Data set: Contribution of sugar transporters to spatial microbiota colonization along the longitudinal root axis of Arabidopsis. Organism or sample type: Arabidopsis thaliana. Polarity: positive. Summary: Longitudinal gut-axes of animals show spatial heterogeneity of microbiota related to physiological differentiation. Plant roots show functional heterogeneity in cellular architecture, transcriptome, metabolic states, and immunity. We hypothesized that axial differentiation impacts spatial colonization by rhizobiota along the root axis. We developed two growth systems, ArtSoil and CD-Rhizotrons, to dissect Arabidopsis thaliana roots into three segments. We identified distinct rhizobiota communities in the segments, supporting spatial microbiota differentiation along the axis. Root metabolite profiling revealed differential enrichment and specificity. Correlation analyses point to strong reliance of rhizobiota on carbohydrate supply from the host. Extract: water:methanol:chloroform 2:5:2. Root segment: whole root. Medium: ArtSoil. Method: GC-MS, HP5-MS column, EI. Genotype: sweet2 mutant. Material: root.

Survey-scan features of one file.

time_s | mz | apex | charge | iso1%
680 | 174.1 | 5.0e5 | 1 | 19
680 | 304.2 | 1.7e5 | 1 | 30
680 | 147.0 | 1.6e5 | 1 | 16
680 | 73.1 | 1.1e5 | 1 | 10
680 | 86.0 | 3.2e4 | 1 | 14
680 | 246.1 | 2.6e4 | 1 | 25
680 | 216.1 | 2.5e4 | 1 | 22
680 | 100.0 | 2.3e4 | - | -
683 | 173.1 | 6.0e4 | - | -
683 | 155.1 | 4.7e4 | - | -
683 | 97.1 | 4.0e4 | 1 | 10
683 | 117.0 | 2.8e4 | 1 | 11
683 | 73.1 | 6.1e4 | - | -
684 | 314.1 | 4.6e4 | 1 | 28
688 | 263.2 | 8.7e4 | 1 | 23
697 | 221.1 | 3.5e4 | 1 | 23
701 | 217.1 | 5.8e4 | 1 | 20
707 | 383.2 | 2.3e4 | 1 | 32
708 | 148.1 | 2.1e5 | 1 | 14
708 | 174.1 | 1.0e5 | 1 | 13
715 | 159.1 | 3.1e4 | 1 | 15
716 | 306.1 | 2.3e4 | 1 | 35
722 | 342.2 | 4.3e4 | 1 | 33
722 | 239.0 | 3.4e4 | 1 | 20
728 | 142.1 | 2.5e4 | 1 | 19
731 | 246.1 | 7.8e5 | 1 | 22
731 | 73.1 | 1.9e5 | 1 | 11
731 | 147.1 | 1.7e5 | 1 | 16
731 | 128.1 | 1.5e5 | - | -
731 | 156.1 | 1.0e5 | 1 | 17
731 | 230.1 | 7.9e4 | 1 | 21
731 | 348.1 | 6.1e4 | 1 | 30
731 | 84.0 | 4.2e4 | 1 | 11
731 | 218.1 | 3.5e4 | 1 | 27
731 | 129.1 | 3.5e4 | - | -
731 | 100.0 | 2.9e4 | - | -
731 | 363.2 | 2.8e4 | 1 | 33
731 | 133.0 | 2.2e4 | - | -
731 | 204.1 | 2.6e4 | 1 | 23
736 | 218.1 | 6.4e4 | 1 | 22
736 | 192.1 | 4.2e4 | 1 | 21
737 | 96.1 | 5.4e4 | - | -
737 | 61.0 | 3.6e4 | - | -
737 | 138.1 | 2.5e4 | 1 | 12
740 | 188.1 | 2.7e4 | 1 | 22
741 | 174.1 | 2.4e4 | 1 | 20
750 | 73.1 | 1.1e5 | 1 | 9
750 | 221.1 | 7.6e4 | 1 | 23
750 | 281.0 | 6.5e4 | 1 | 29
750 | 401.0 | 5.4e4 | 1 | 39
750 | 355.1 | 2.2e5 | 1 | 35
760 | 73.1 | 2.4e5 | - | -
760 | 231.1 | 2.3e5 | 1 | 22
760 | 116.1 | 2.2e5 | - | -
760 | 147.1 | 1.4e5 | 1 | 19
760 | 132.1 | 1.2e5 | - | -
760 | 188.1 | 1.2e5 | 1 | 22
760 | 141.1 | 8.9e4 | 1 | 18
760 | 218.1 | 4.9e4 | 1 | 24
760 | 117.1 | 4.8e4 | - | -
760 | 131.1 | 4.1e4 | - | -
760 | 202.0 | 4.0e4 | - | -
760 | 258.1 | 3.8e4 | 1 | 30
760 | 100.1 | 3.8e4 | 1 | 15
760 | 74.1 | 3.3e4 | - | -
760 | 159.1 | 3.2e4 | 1 | 18
760 | 133.0 | 3.0e4 | - | -
769 | 217.1 | 2.6e4 | 1 | 21
772 | 173.1 | 5.9e4 | 1 | 15
772 | 156.1 | 3.7e4 | - | -
772 | 155.1 | 3.0e4 | - | -
774 | 268.1 | 5.2e4 | 1 | 23
774 | 199.1 | 8.9e4 | 1 | 16
774 | 128.1 | 2.2e4 | - | -
774 | 73.1 | 7.0e4 | - | -
775 | 277.2 | 4.0e4 | 1 | 25
775 | 129.0 | 2.3e4 | - | -
778 | 84.1 | 2.9e4 | 1 | 12
782 | 204.1 | 2.0e5 | 1 | 20
782 | 217.1 | 1.9e5 | 1 | 22
782 | 73.1 | 1.7e5 | 1 | 9
782 | 333.2 | 4.9e4 | 1 | 33
782 | 191.1 | 3.9e4 | 1 | 19
782 | 129.0 | 3.2e4 | - | -
782 | 189.1 | 2.8e4 | 1 | 23
783 | 260.1 | 2.6e4 | 1 | 28
785 | 221.1 | 2.3e4 | 1 | 23
795 | 203.1 | 9.3e4 | - | -
795 | 217.1 | 2.5e5 | - | -
795 | 147.1 | 2.4e5 | 1 | 16
795 | 73.1 | 2.3e5 | 1 | 11
795 | 205.1 | 1.3e5 | 1 | 21
795 | 319.2 | 1.2e5 | 1 | 30
795 | 227.1 | 1.1e5 | 1 | 23
795 | 103.0 | 9.3e4 | 1 | 10
795 | 218.1 | 7.2e4 | - | -
795 | 204.1 | 6.0e4 | - | -
795 | 156.1 | 5.8e4 | - | -
795 | 317.2 | 4.8e4 | 1 | 33
795 | 219.1 | 2.9e4 | 1 | 19
795 | 133.0 | 2.7e4 | - | -
795 | 191.1 | 2.4e4 | 1 | 19
796 | 307.1 | 7.7e4 | 1 | 30
796 | 129.0 | 7.2e4 | - | -
796 | 189.1 | 5.4e4 | - | -
796 | 117.0 | 4.1e4 | - | -
796 | 130.0 | 2.7e4 | - | -
796 | 127.0 | 2.6e4 | - | -
796 | 155.0 | 1.7e5 | - | -
796 | 128.0 | 1.0e5 | - | -
796 | 146.0 | 5.0e4 | - | -
796 | 101.0 | 4.2e4 | - | -
796 | 77.0 | 2.5e4 | - | -
796 | 186.1 | 1.8e5 | 1 | 15
796 | 171.0 | 6.4e4 | - | -
806 | 117.1 | 2.2e4 | 1 | 16
810 | 243.1 | 6.5e4 | 1 | 23
810 | 171.1 | 5.9e4 | 1 | 20
810 | 100.0 | 3.0e4 | - | -
810 | 186.1 | 2.4e4 | - | -
811 | 292.1 | 3.7e4 | - | -
811 | 217.1 | 6.6e4 | - | -
811 | 333.1 | 4.0e4 | - | -
811 | 103.0 | 2.8e4 | - | -
811 | 205.1 | 5.5e4 | 1 | 20
812 | 299.1 | 5.4e4 | 1 | 26
812 | 357.1 | 5.2e4 | 1 | 28
813 | 100.1 | 4.4e4 | - | -
814 | 156.1 | 1.3e6 | 1 | 15
814 | 155.1 | 5.1e5 | - | -
814 | 245.1 | 4.5e5 | 1 | 23
814 | 203.1 | 1.9e5 | - | -
814 | 75.0 | 1.4e5 | 1 | 8
814 | 347.2 | 1.2e5 | 1 | 31
814 | 128.1 | 1.0e5 | - | -
814 | 131.1 | 9.6e4 | - | -
814 | 229.1 | 7.1e4 | - | -
814 | 145.1 | 6.8e4 | - | -
814 | 114.1 | 5.2e4 | - | -
814 | 204.1 | 4.9e4 | - | -
814 | 227.1 | 4.7e4 | - | -
814 | 230.1 | 4.4e4 | - | -
814 | 126.1 | 4.3e4 | - | -
814 | 139.1 | 4.1e4 | - | -
814 | 362.2 | 3.9e4 | 1 | 39
814 | 273.1 | 3.9e4 | 1 | 26
814 | 301.1 | 3.8e4 | 1 | 33
814 | 116.0 | 3.7e4 | - | -
814 | 142.0 | 3.4e4 | - | -
814 | 130.1 | 3.4e4 | - | -
814 | 115.0 | 3.2e4 | - | -
814 | 188.1 | 2.9e4 | - | -
814 | 132.0 | 2.8e4 | - | -
814 | 228.1 | 2.2e4 | - | -
814 | 74.1 | 7.5e4 | - | -
814 | 244.1 | 2.3e4 | - | -
814 | 73.1 | 7.1e5 | - | -
814 | 147.1 | 5.0e5 | 1 | 16
814 | 133.0 | 7.5e4 | - | -
814 | 129.1 | 6.0e4 | - | -
814 | 103.0 | 3.4e4 | 1 | 12
814 | 231.1 | 2.4e4 | - | -
815 | 217.1 | 2.0e6 | 1 | 25
815 | 232.1 | 2.1e5 | 1 | 25
815 | 450.2 | 2.0e5 | 1 | 38
815 | 305.1 | 1.3e5 | 1 | 29
815 | 191.1 | 1.2e5 | 1 | 18
815 | 257.1 | 8.1e4 | 1 | 26
815 | 169.0 | 4.2e4 | 1 | 18
815 | 143.0 | 3.2e4 | - | -
815 | 243.1 | 3.2e4 | - | -
817 | 292.1 | 2.9e4 | 1 | 32
821 | 295.1 | 4.4e4 | 1 | 26
825 | 292.1 | 3.7e4 | 1 | 29
829 | 77.0 | 2.6e4 | - | -
830 | 214.1 | 2.6e4 | 1 | 19
831 | 334.2 | 2.6e4 | 1 | 33
833 | 73.1 | 6.9e4 | - | -
833 | 429.1 | 7.6e4 | 1 | 42
833 | 355.1 | 4.2e4 | 1 | 37
833 | 221.1 | 3.8e4 | 1 | 24
833 | 341.0 | 2.9e4 | 1 | 34
833 | 431.1 | 2.4e4 | 1 | 31
838 | 204.1 | 4.3e4 | 1 | 22
841 | 147.1 | 1.6e5 | 1 | 16
841 | 73.1 | 1.2e5 | 1 | 10
841 | 347.1 | 5.6e4 | 1 | 32
841 | 273.1 | 2.2e5 | 1 | 23
841 | 375.1 | 5.2e4 | 1 | 33
841 | 363.1 | 5.1e4 | 1 | 31
841 | 211.0 | 3.1e4 | 1 | 16
841 | 465.2 | 2.6e4 | 1 | 38
845 | 258.2 | 6.0e4 | 1 | 21
845 | 117.0 | 2.7e4 | - | -
845 | 285.2 | 2.7e4 | 1 | 26
857 | 73.1 | 2.3e5 | 1 | 10
857 | 173.0 | 1.8e5 | 1 | 15
857 | 147.1 | 1.3e5 | 1 | 16
857 | 157.0 | 1.3e5 | 1 | 14
857 | 316.1 | 1.2e5 | 1 | 26
